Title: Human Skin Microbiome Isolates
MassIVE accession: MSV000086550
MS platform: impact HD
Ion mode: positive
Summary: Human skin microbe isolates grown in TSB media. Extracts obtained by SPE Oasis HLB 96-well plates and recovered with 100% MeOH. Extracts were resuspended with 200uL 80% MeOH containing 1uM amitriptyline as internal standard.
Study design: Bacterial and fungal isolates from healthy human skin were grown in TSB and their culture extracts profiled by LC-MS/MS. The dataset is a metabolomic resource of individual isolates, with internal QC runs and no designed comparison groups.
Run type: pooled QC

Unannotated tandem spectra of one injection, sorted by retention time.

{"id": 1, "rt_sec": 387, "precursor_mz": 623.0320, "peaks": [[331.943, 0.15], [393.963, 0.28], [413.970, 0.16], [415.966, 0.16], [455.982, 0.22], [475.989, 0.27], [477.986, 0.40], [540.004, 1.00], [558.015, 0.32], [623.032, 0.85]]}

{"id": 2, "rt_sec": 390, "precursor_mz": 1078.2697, "peaks": [[299.046, 0.13], [355.059, 0.30], [356.059, 0.16], [357.057, 0.30], [358.057, 0.10], [359.020, 0.09], [360.013, 0.11], [373.092, 0.11], [431.085, 0.12], [1078.275, 1.00]]}

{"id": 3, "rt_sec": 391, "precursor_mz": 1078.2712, "peaks": [[299.050, 0.18], [355.060, 0.30], [356.061, 0.31], [357.058, 0.24], [358.054, 0.09], [359.021, 0.15], [371.091, 0.14], [430.088, 0.10], [445.119, 0.09], [1078.273, 1.00]]}

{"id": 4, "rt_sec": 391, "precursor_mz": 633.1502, "peaks": [[223.042, 0.08], [224.047, 0.05], [225.039, 0.06], [286.993, 0.06], [299.048, 0.06], [355.060, 0.10], [356.061, 0.13], [357.058, 0.16], [373.088, 0.07], [633.150, 1.00]]}

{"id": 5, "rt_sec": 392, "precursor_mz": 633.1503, "peaks": [[223.045, 0.10], [225.039, 0.07], [286.996, 0.06], [299.050, 0.09], [355.060, 0.13], [356.061, 0.10], [357.059, 0.18], [361.016, 0.06], [373.093, 0.06], [633.151, 1.00]]}

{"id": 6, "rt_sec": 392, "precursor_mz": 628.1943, "peaks": [[223.044, 0.52], [225.025, 0.38], [284.996, 0.48], [285.998, 0.16], [299.049, 0.48], [300.049, 0.19], [355.061, 1.00], [356.060, 0.40], [357.056, 0.24], [359.018, 0.27]]}

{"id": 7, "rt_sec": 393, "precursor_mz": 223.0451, "peaks": [[169.008, 0.11], [190.979, 0.62], [207.011, 0.74], [208.009, 0.23], [208.991, 1.00], [209.990, 0.12]]}

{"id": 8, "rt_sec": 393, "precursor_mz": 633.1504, "peaks": [[223.045, 0.09], [225.025, 0.08], [286.993, 0.08], [299.048, 0.10], [300.049, 0.06], [301.047, 0.08], [355.061, 0.10], [356.061, 0.11], [357.058, 0.20], [633.150, 1.00]]}

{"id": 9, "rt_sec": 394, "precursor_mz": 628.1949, "peaks": [[223.045, 0.52], [225.024, 0.40], [281.036, 0.14], [284.995, 0.42], [299.048, 0.51], [300.050, 0.15], [355.060, 1.00], [356.061, 0.41], [357.058, 0.19], [359.019, 0.27]]}

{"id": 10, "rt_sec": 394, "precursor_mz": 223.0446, "peaks": [[73.009, 0.08], [152.049, 0.08], [169.010, 0.13], [170.990, 0.08], [190.979, 0.58], [191.977, 0.13], [192.973, 0.08], [207.011, 0.88], [208.992, 1.00], [209.993, 0.18]]}

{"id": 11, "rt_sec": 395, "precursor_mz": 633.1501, "peaks": [[223.044, 0.10], [284.997, 0.09], [286.994, 0.09], [299.046, 0.09], [301.045, 0.08], [355.060, 0.12], [356.060, 0.14], [357.059, 0.26], [361.019, 0.07], [633.149, 1.00]]}

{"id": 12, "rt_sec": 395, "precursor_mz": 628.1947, "peaks": [[223.044, 0.48], [225.024, 0.35], [284.995, 0.51], [299.048, 0.65], [300.050, 0.19], [355.060, 1.00], [356.062, 0.42], [357.059, 0.20], [359.018, 0.34], [371.093, 0.22]]}

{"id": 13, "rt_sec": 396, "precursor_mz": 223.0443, "peaks": [[91.022, 0.07], [150.997, 0.07], [169.013, 0.12], [188.999, 0.07], [190.979, 0.50], [207.013, 0.42], [208.010, 0.10], [208.991, 1.00], [209.999, 0.13]]}

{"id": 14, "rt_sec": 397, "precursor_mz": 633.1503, "peaks": [[223.045, 0.11], [284.994, 0.10], [286.993, 0.11], [299.050, 0.12], [301.047, 0.13], [355.061, 0.13], [356.062, 0.16], [357.058, 0.25], [361.018, 0.09], [633.151, 1.00]]}

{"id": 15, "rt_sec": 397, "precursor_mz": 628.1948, "peaks": [[223.044, 0.43], [225.025, 0.37], [284.995, 0.47], [299.048, 0.56], [300.048, 0.15], [355.061, 1.00], [356.061, 0.39], [357.059, 0.24], [359.017, 0.26], [625.038, 0.14]]}

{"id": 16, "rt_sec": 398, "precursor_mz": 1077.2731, "peaks": [[299.050, 0.22], [355.061, 1.00], [356.060, 0.43], [357.059, 0.48], [359.020, 0.37], [360.020, 0.24], [371.090, 0.33], [429.083, 0.28], [430.084, 0.24], [1077.272, 0.79]]}

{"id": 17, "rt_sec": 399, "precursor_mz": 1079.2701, "peaks": [[299.054, 0.09], [355.059, 0.21], [356.058, 0.14], [357.059, 0.18], [361.021, 0.10], [372.093, 0.08], [373.092, 0.09], [429.081, 0.09], [1077.272, 1.00], [1079.271, 0.88]]}

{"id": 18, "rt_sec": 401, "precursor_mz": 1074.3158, "peaks": [[223.045, 0.14], [299.048, 0.31], [355.060, 1.00], [356.060, 0.37], [357.059, 0.22], [359.019, 0.33], [371.092, 0.48], [372.091, 0.15], [429.080, 0.31], [445.113, 0.16]]}

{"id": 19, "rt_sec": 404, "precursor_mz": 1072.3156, "peaks": [[284.994, 0.11], [299.050, 0.24], [355.061, 1.00], [356.061, 0.29], [357.057, 0.16], [359.018, 0.31], [371.091, 0.41], [372.091, 0.15], [429.083, 0.29], [430.082, 0.12]]}

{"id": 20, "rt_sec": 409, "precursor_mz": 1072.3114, "peaks": [[299.048, 0.33], [355.061, 1.00], [356.060, 0.37], [357.059, 0.22], [359.018, 0.43], [371.092, 0.48], [372.092, 0.16], [373.087, 0.14], [429.083, 0.38], [445.113, 0.19]]}

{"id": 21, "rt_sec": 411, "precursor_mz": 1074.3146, "peaks": [[299.049, 0.35], [355.060, 1.00], [356.060, 0.36], [357.058, 0.17], [359.019, 0.33], [371.092, 0.47], [372.092, 0.15], [429.083, 0.36], [430.085, 0.14], [445.114, 0.17]]}

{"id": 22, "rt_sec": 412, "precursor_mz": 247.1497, "peaks": [[98.026, 0.05], [107.028, 0.13], [120.051, 0.12], [124.057, 1.00], [125.060, 0.07], [148.060, 0.25], [154.048, 0.11], [165.090, 0.07]]}

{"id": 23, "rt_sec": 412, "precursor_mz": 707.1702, "peaks": [[223.042, 0.09], [299.050, 0.10], [301.048, 0.14], [355.060, 0.19], [356.057, 0.11], [357.060, 0.19], [358.058, 0.07], [360.023, 0.08], [361.018, 0.13], [707.171, 1.00]]}

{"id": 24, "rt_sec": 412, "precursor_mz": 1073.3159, "peaks": [[284.995, 0.13], [299.048, 0.32], [355.060, 1.00], [356.061, 0.34], [357.059, 0.19], [359.019, 0.35], [371.091, 0.42], [372.093, 0.16], [429.083, 0.32], [445.114, 0.18]]}

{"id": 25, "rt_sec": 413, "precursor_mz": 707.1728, "peaks": [[223.045, 0.07], [225.027, 0.07], [284.994, 0.07], [299.051, 0.09], [301.046, 0.08], [355.059, 0.17], [356.059, 0.16], [357.057, 0.18], [361.015, 0.09], [707.170, 1.00]]}

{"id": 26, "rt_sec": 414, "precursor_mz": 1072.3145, "peaks": [[284.995, 0.13], [299.049, 0.32], [355.060, 1.00], [356.060, 0.34], [357.058, 0.18], [359.018, 0.33], [371.091, 0.41], [429.083, 0.32], [430.084, 0.14], [445.112, 0.17]]}

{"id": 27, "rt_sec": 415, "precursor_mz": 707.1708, "peaks": [[223.044, 0.11], [284.997, 0.09], [299.048, 0.12], [301.048, 0.10], [355.059, 0.18], [356.061, 0.15], [357.058, 0.20], [359.017, 0.09], [361.017, 0.12], [707.169, 1.00]]}

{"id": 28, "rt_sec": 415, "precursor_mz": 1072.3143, "peaks": [[299.049, 0.32], [355.060, 1.00], [356.060, 0.33], [357.059, 0.22], [359.018, 0.31], [371.093, 0.41], [372.093, 0.15], [429.081, 0.34], [430.082, 0.14], [445.115, 0.14]]}

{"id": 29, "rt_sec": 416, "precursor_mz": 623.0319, "peaks": [[331.943, 0.14], [393.963, 0.27], [413.970, 0.15], [415.966, 0.13], [455.982, 0.20], [475.989, 0.24], [477.985, 0.40], [540.004, 1.00], [558.015, 0.33], [623.031, 0.86]]}

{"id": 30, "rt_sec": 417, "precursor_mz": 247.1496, "peaks": [[98.026, 0.05], [107.028, 0.06], [120.051, 0.08], [124.057, 1.00], [148.059, 0.28], [154.047, 0.08], [165.089, 0.13]]}

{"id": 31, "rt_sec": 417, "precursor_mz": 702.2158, "peaks": [[223.044, 0.31], [225.026, 0.15], [284.996, 0.26], [299.049, 0.47], [355.059, 1.00], [356.060, 0.36], [357.058, 0.18], [359.019, 0.35], [371.089, 0.18], [429.081, 0.14]]}

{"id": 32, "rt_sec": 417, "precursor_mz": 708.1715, "peaks": [[224.045, 0.09], [225.023, 0.06], [301.049, 0.10], [356.060, 0.07], [357.060, 0.13], [358.058, 0.09], [359.017, 0.07], [361.013, 0.14], [537.484, 0.11], [708.170, 1.00]]}

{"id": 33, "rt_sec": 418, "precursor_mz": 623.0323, "peaks": [[331.943, 0.12], [393.963, 0.26], [413.971, 0.15], [415.965, 0.14], [455.983, 0.23], [475.989, 0.25], [477.985, 0.41], [540.003, 1.00], [558.015, 0.33], [623.032, 0.84]]}

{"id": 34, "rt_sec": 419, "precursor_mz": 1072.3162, "peaks": [[299.048, 0.33], [355.060, 1.00], [356.061, 0.35], [357.059, 0.19], [359.019, 0.32], [371.092, 0.48], [372.093, 0.16], [429.083, 0.35], [430.083, 0.15], [445.113, 0.19]]}

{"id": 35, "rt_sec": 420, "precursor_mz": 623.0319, "peaks": [[331.943, 0.14], [393.963, 0.23], [413.971, 0.15], [415.966, 0.15], [455.983, 0.21], [475.989, 0.22], [477.985, 0.38], [540.004, 1.00], [558.014, 0.32], [623.031, 0.77]]}

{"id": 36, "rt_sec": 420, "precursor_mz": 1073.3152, "peaks": [[223.045, 0.16], [299.050, 0.32], [355.060, 1.00], [356.061, 0.33], [357.059, 0.21], [359.019, 0.35], [371.092, 0.49], [372.092, 0.16], [429.082, 0.41], [445.113, 0.17]]}

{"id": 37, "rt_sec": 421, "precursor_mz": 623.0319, "peaks": [[331.943, 0.12], [393.963, 0.24], [413.971, 0.14], [415.966, 0.14], [455.982, 0.20], [475.990, 0.21], [477.985, 0.37], [540.004, 1.00], [558.016, 0.28], [623.032, 0.84]]}

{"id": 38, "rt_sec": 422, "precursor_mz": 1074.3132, "peaks": [[284.995, 0.13], [299.048, 0.33], [355.060, 1.00], [356.061, 0.34], [357.058, 0.21], [359.019, 0.33], [371.092, 0.47], [372.092, 0.17], [429.082, 0.36], [445.113, 0.17]]}

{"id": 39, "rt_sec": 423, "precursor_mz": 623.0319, "peaks": [[331.943, 0.13], [393.962, 0.24], [413.970, 0.16], [415.966, 0.16], [455.983, 0.22], [475.990, 0.23], [477.985, 0.39], [540.003, 1.00], [558.014, 0.36], [623.031, 0.87]]}

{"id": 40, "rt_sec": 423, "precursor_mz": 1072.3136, "peaks": [[223.045, 0.15], [299.048, 0.30], [355.060, 1.00], [356.061, 0.30], [357.057, 0.20], [359.019, 0.31], [371.092, 0.45], [429.082, 0.33], [430.084, 0.15], [445.114, 0.16]]}

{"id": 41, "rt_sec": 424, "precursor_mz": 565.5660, "peaks": [[281.283, 0.16], [282.265, 1.00], [283.268, 0.20], [299.292, 0.12], [309.313, 0.15], [310.298, 0.90], [311.302, 0.23], [327.324, 0.22], [328.328, 0.06], [565.562, 0.07]]}

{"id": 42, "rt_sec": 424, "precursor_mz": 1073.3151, "peaks": [[284.995, 0.13], [299.048, 0.36], [355.060, 1.00], [356.061, 0.31], [357.059, 0.19], [359.019, 0.36], [371.092, 0.41], [372.093, 0.15], [429.082, 0.35], [445.113, 0.17]]}

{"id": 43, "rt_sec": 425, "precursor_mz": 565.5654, "peaks": [[281.281, 0.20], [282.265, 0.96], [283.267, 0.25], [299.292, 0.18], [300.296, 0.06], [309.313, 0.16], [310.299, 1.00], [311.302, 0.23], [327.323, 0.19]]}

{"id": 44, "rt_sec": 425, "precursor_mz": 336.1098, "peaks": [[81.034, 0.05], [83.050, 0.05], [93.034, 0.07], [95.049, 0.05], [97.070, 0.07], [135.088, 0.08], [308.075, 0.13], [336.109, 1.00]]}

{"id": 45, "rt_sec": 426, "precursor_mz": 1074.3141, "peaks": [[299.048, 0.34], [355.060, 1.00], [356.060, 0.32], [357.058, 0.19], [359.020, 0.32], [371.092, 0.42], [372.093, 0.15], [429.082, 0.32], [430.083, 0.14], [445.113, 0.16]]}

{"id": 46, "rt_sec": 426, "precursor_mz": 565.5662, "peaks": [[281.280, 0.16], [282.265, 1.00], [283.269, 0.19], [284.277, 0.04], [299.292, 0.17], [309.313, 0.15], [310.298, 0.99], [311.302, 0.25], [327.324, 0.16], [565.568, 0.04]]}

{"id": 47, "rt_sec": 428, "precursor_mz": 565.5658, "peaks": [[281.280, 0.15], [282.265, 0.94], [283.269, 0.18], [299.292, 0.17], [309.315, 0.14], [310.298, 1.00], [311.302, 0.24], [327.323, 0.13]]}

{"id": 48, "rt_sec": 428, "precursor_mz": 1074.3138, "peaks": [[299.049, 0.31], [355.060, 1.00], [356.060, 0.36], [357.057, 0.19], [359.018, 0.35], [371.092, 0.48], [372.092, 0.16], [429.083, 0.35], [430.084, 0.15], [445.113, 0.18]]}

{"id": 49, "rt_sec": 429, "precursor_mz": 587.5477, "peaks": [[437.189, 0.02], [558.011, 0.12], [585.442, 0.02], [587.547, 1.00]]}

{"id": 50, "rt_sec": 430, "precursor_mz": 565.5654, "peaks": [[281.280, 0.15], [282.265, 1.00], [283.270, 0.22], [299.293, 0.19], [300.296, 0.06], [309.313, 0.15], [310.299, 0.98], [311.302, 0.27], [327.326, 0.18], [328.329, 0.05]]}

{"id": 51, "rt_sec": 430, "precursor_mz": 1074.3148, "peaks": [[299.048, 0.33], [355.060, 1.00], [356.061, 0.34], [357.059, 0.20], [359.018, 0.34], [371.092, 0.46], [372.093, 0.16], [429.083, 0.35], [430.084, 0.13], [445.113, 0.18]]}

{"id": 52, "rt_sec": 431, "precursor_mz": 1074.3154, "peaks": [[299.048, 0.33], [355.060, 1.00], [356.061, 0.33], [357.058, 0.18], [359.019, 0.35], [371.092, 0.49], [372.094, 0.17], [429.082, 0.37], [430.083, 0.15], [445.114, 0.17]]}

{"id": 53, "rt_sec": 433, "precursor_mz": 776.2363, "peaks": [[223.045, 0.25], [281.034, 0.12], [284.995, 0.26], [299.048, 0.56], [355.060, 1.00], [356.061, 0.33], [357.059, 0.15], [359.018, 0.41], [371.090, 0.23], [429.082, 0.25]]}

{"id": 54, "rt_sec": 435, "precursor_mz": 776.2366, "peaks": [[223.045, 0.27], [284.995, 0.25], [299.050, 0.45], [300.051, 0.12], [355.060, 1.00], [356.061, 0.37], [357.058, 0.19], [359.018, 0.39], [371.092, 0.25], [429.083, 0.17]]}

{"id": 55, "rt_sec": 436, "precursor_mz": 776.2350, "peaks": [[223.045, 0.29], [284.995, 0.27], [299.048, 0.49], [300.050, 0.16], [355.060, 1.00], [356.062, 0.38], [357.058, 0.23], [359.019, 0.40], [371.092, 0.23], [429.081, 0.21]]}

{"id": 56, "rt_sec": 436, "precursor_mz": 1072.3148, "peaks": [[299.049, 0.33], [355.060, 1.00], [356.061, 0.32], [357.058, 0.20], [359.019, 0.34], [371.092, 0.47], [372.092, 0.19], [429.082, 0.33], [430.082, 0.15], [445.113, 0.17]]}

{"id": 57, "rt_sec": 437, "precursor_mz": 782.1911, "peaks": [[223.046, 0.15], [284.997, 0.17], [300.049, 0.18], [301.046, 0.20], [355.060, 0.24], [356.060, 0.30], [357.059, 0.49], [358.057, 0.22], [361.017, 0.21], [782.191, 1.00]]}

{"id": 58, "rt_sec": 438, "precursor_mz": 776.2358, "peaks": [[223.044, 0.29], [284.995, 0.23], [299.048, 0.45], [300.049, 0.13], [355.061, 1.00], [356.061, 0.34], [357.058, 0.17], [359.019, 0.37], [371.092, 0.27], [429.083, 0.19]]}

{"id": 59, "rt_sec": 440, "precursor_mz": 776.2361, "peaks": [[223.043, 0.37], [281.036, 0.22], [285.000, 0.21], [299.049, 0.64], [355.061, 1.00], [356.061, 0.48], [357.060, 0.19], [359.019, 0.65], [371.094, 0.27], [429.084, 0.25]]}

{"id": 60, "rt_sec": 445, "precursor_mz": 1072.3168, "peaks": [[299.049, 0.31], [355.060, 1.00], [356.060, 0.33], [357.058, 0.19], [359.018, 0.35], [371.092, 0.48], [372.092, 0.13], [429.083, 0.37], [430.083, 0.12], [445.115, 0.19]]}

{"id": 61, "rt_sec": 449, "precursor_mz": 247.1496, "peaks": [[83.023, 0.08], [98.026, 0.04], [107.027, 0.08], [120.051, 0.13], [124.057, 1.00], [148.059, 0.29], [154.047, 0.08], [165.091, 0.08]]}

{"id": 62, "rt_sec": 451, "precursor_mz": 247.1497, "peaks": [[107.027, 0.04], [120.050, 0.09], [124.057, 1.00], [125.060, 0.07], [148.060, 0.23], [154.048, 0.07], [165.089, 0.10]]}

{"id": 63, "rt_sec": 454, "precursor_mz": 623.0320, "peaks": [[331.943, 0.15], [393.963, 0.25], [413.971, 0.15], [415.966, 0.15], [455.982, 0.23], [475.990, 0.22], [477.985, 0.38], [540.004, 1.00], [558.015, 0.34], [623.032, 0.89]]}

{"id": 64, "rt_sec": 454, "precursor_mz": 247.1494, "peaks": [[83.023, 0.06], [107.030, 0.05], [120.051, 0.06], [124.057, 1.00], [125.059, 0.06], [148.060, 0.26], [154.047, 0.06], [165.088, 0.11]]}

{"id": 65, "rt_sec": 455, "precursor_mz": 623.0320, "peaks": [[331.943, 0.13], [393.963, 0.26], [413.970, 0.15], [415.965, 0.14], [455.982, 0.21], [475.990, 0.25], [477.985, 0.38], [540.004, 1.00], [558.014, 0.34], [623.033, 0.76]]}

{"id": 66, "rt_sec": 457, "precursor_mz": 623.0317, "peaks": [[331.942, 0.14], [393.963, 0.25], [413.969, 0.15], [415.966, 0.16], [455.982, 0.19], [475.989, 0.20], [477.985, 0.40], [540.004, 1.00], [558.016, 0.31], [623.031, 0.85]]}

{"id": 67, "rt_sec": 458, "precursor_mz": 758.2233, "peaks": [[167.031, 0.26], [225.023, 0.33], [239.077, 0.34], [281.037, 0.29], [299.048, 1.00], [300.049, 0.27], [355.060, 0.34], [359.019, 0.39], [415.027, 0.34], [429.080, 0.26]]}

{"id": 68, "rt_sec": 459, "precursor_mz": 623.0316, "peaks": [[331.942, 0.11], [393.963, 0.24], [413.969, 0.14], [415.966, 0.13], [455.983, 0.19], [475.989, 0.21], [477.985, 0.36], [540.004, 1.00], [558.015, 0.33], [623.031, 0.85]]}

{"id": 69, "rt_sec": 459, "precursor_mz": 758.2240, "peaks": [[167.030, 0.28], [225.022, 0.27], [239.077, 0.32], [281.038, 0.23], [299.048, 1.00], [300.049, 0.23], [355.059, 0.29], [359.021, 0.45], [415.030, 0.29], [429.080, 0.25]]}

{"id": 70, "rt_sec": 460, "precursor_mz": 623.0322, "peaks": [[331.943, 0.12], [393.962, 0.25], [413.971, 0.16], [415.966, 0.14], [455.983, 0.19], [475.989, 0.25], [477.986, 0.39], [540.004, 1.00], [558.015, 0.33], [623.032, 0.83]]}

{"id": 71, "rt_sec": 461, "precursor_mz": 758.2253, "peaks": [[167.031, 0.27], [225.024, 0.30], [239.077, 0.47], [281.036, 0.38], [299.048, 1.00], [355.060, 0.40], [359.018, 0.51], [360.020, 0.26], [429.083, 0.31], [503.100, 0.33]]}

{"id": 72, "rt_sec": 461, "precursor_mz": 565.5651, "peaks": [[190.878, 0.06], [281.282, 0.13], [282.265, 0.87], [283.270, 0.28], [284.279, 0.08], [299.291, 0.20], [309.316, 0.14], [310.297, 1.00], [311.302, 0.37], [327.326, 0.18]]}

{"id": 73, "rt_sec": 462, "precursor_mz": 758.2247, "peaks": [[149.018, 0.28], [225.023, 0.26], [239.077, 0.49], [281.036, 0.22], [299.048, 1.00], [300.050, 0.24], [355.061, 0.34], [359.018, 0.62], [415.027, 0.27], [429.083, 0.24]]}

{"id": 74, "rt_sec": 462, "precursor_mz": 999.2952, "peaks": [[223.045, 0.15], [299.050, 0.31], [355.059, 1.00], [356.061, 0.33], [357.056, 0.21], [359.020, 0.40], [371.091, 0.46], [372.090, 0.18], [429.080, 0.34], [430.084, 0.15]]}

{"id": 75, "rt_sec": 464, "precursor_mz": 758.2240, "peaks": [[167.031, 0.26], [225.024, 0.23], [239.077, 0.40], [281.037, 0.24], [299.049, 1.00], [300.049, 0.30], [355.060, 0.33], [359.018, 0.62], [360.020, 0.23], [415.030, 0.27]]}

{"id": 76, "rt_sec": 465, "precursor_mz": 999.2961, "peaks": [[223.046, 0.14], [284.996, 0.14], [299.048, 0.31], [355.060, 1.00], [356.061, 0.33], [357.060, 0.20], [359.018, 0.37], [371.092, 0.55], [429.081, 0.35], [445.114, 0.22]]}

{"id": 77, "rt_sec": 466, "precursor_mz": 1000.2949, "peaks": [[284.996, 0.20], [299.048, 0.30], [355.060, 1.00], [356.061, 0.31], [357.058, 0.19], [359.018, 0.46], [371.092, 0.44], [372.092, 0.17], [429.082, 0.29], [445.115, 0.18]]}

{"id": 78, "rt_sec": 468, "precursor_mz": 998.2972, "peaks": [[223.042, 0.17], [284.996, 0.18], [299.051, 0.33], [355.060, 1.00], [356.062, 0.40], [357.058, 0.23], [359.020, 0.42], [371.092, 0.42], [429.081, 0.47], [445.115, 0.20]]}

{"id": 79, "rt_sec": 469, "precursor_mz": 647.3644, "peaks": [[608.419, 0.05], [645.496, 0.03], [645.575, 0.03], [647.365, 1.00]]}

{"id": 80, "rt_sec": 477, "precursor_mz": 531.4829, "peaks": [[122.030, 0.06], [200.962, 0.06], [531.481, 1.00]]}

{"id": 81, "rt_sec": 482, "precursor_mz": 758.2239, "peaks": [[149.018, 0.25], [167.031, 0.25], [239.077, 0.41], [281.037, 0.31], [299.048, 1.00], [300.049, 0.25], [355.060, 0.32], [359.018, 0.53], [415.029, 0.30], [503.103, 0.21]]}

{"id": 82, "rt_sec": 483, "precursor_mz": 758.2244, "peaks": [[149.018, 0.23], [167.030, 0.27], [225.024, 0.24], [239.077, 0.36], [299.048, 1.00], [300.049, 0.28], [355.060, 0.30], [359.019, 0.56], [415.029, 0.27], [429.082, 0.22]]}

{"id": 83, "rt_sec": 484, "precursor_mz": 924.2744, "peaks": [[223.045, 0.24], [299.049, 0.35], [355.060, 1.00], [356.062, 0.26], [357.058, 0.22], [359.018, 0.37], [371.090, 0.37], [372.092, 0.18], [429.083, 0.29], [445.114, 0.17]]}

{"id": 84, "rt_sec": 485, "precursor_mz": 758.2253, "peaks": [[149.018, 0.31], [167.031, 0.33], [225.024, 0.32], [239.078, 0.44], [281.036, 0.36], [299.049, 1.00], [300.049, 0.30], [355.061, 0.35], [359.019, 0.61], [415.029, 0.35]]}

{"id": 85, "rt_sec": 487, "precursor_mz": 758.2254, "peaks": [[149.019, 0.28], [167.031, 0.28], [225.023, 0.25], [239.077, 0.35], [281.035, 0.28], [299.048, 1.00], [300.050, 0.33], [355.061, 0.30], [359.019, 0.61], [415.030, 0.36]]}

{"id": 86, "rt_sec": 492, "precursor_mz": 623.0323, "peaks": [[393.962, 0.22], [413.971, 0.15], [415.965, 0.13], [455.984, 0.22], [475.991, 0.22], [477.984, 0.47], [540.003, 1.00], [541.007, 0.11], [558.016, 0.38], [623.032, 0.96]]}

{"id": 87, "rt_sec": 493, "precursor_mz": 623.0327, "peaks": [[351.951, 0.11], [393.964, 0.25], [413.971, 0.16], [415.964, 0.14], [455.984, 0.20], [475.989, 0.22], [477.986, 0.42], [540.003, 1.00], [558.015, 0.34], [623.031, 0.89]]}

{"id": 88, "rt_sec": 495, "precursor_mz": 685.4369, "peaks": [[683.414, 0.01], [685.437, 1.00]]}

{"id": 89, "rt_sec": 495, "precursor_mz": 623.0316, "peaks": [[331.942, 0.11], [393.962, 0.19], [413.969, 0.14], [415.965, 0.13], [455.982, 0.18], [475.989, 0.23], [477.985, 0.42], [540.003, 1.00], [558.014, 0.26], [623.031, 0.85]]}

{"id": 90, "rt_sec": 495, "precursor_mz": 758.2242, "peaks": [[149.018, 0.27], [167.031, 0.27], [225.023, 0.25], [239.077, 0.37], [281.037, 0.29], [299.048, 1.00], [300.049, 0.24], [355.061, 0.36], [359.018, 0.55], [415.028, 0.35]]}

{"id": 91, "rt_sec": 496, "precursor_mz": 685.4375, "peaks": [[685.438, 1.00]]}

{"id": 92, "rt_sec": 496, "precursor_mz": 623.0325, "peaks": [[331.942, 0.12], [393.963, 0.20], [413.969, 0.13], [455.983, 0.19], [475.990, 0.19], [477.985, 0.35], [540.003, 1.00], [541.007, 0.12], [558.017, 0.30], [623.032, 0.80]]}

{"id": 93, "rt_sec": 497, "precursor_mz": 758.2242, "peaks": [[149.018, 0.36], [167.031, 0.36], [239.078, 0.45], [281.036, 0.27], [299.048, 1.00], [300.051, 0.25], [355.061, 0.34], [359.020, 0.68], [415.031, 0.34], [429.081, 0.31]]}

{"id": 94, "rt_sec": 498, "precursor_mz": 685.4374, "peaks": [[685.437, 1.00]]}

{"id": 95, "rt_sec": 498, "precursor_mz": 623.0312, "peaks": [[331.943, 0.13], [393.962, 0.27], [413.970, 0.14], [415.966, 0.14], [455.982, 0.21], [475.989, 0.24], [477.985, 0.40], [540.004, 1.00], [558.016, 0.31], [623.032, 0.77]]}

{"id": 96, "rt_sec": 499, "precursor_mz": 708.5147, "peaks": [[439.197, 0.20], [495.262, 1.00], [496.264, 0.32], [551.328, 1.00], [552.330, 0.38], [553.335, 0.08], [607.391, 0.97], [608.394, 0.40], [663.456, 0.54], [664.459, 0.27]]}

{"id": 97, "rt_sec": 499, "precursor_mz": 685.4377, "peaks": [[685.438, 1.00]]}

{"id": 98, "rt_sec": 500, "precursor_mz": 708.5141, "peaks": [[439.201, 0.17], [495.263, 1.00], [496.268, 0.30], [551.326, 0.93], [552.331, 0.34], [607.392, 0.79], [608.395, 0.34], [609.396, 0.14], [663.456, 0.55], [664.459, 0.27]]}

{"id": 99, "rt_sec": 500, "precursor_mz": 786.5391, "peaks": [[105.037, 0.33], [122.067, 0.32], [124.057, 1.00], [495.262, 0.47], [551.328, 0.54], [552.330, 0.20], [607.390, 0.49], [608.394, 0.22], [663.454, 0.44], [664.459, 0.16]]}

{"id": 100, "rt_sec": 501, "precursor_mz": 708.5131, "peaks": [[439.195, 0.20], [495.262, 1.00], [496.267, 0.26], [551.326, 0.93], [552.330, 0.38], [607.390, 0.80], [608.393, 0.39], [609.400, 0.08], [663.455, 0.48], [664.460, 0.27]]}
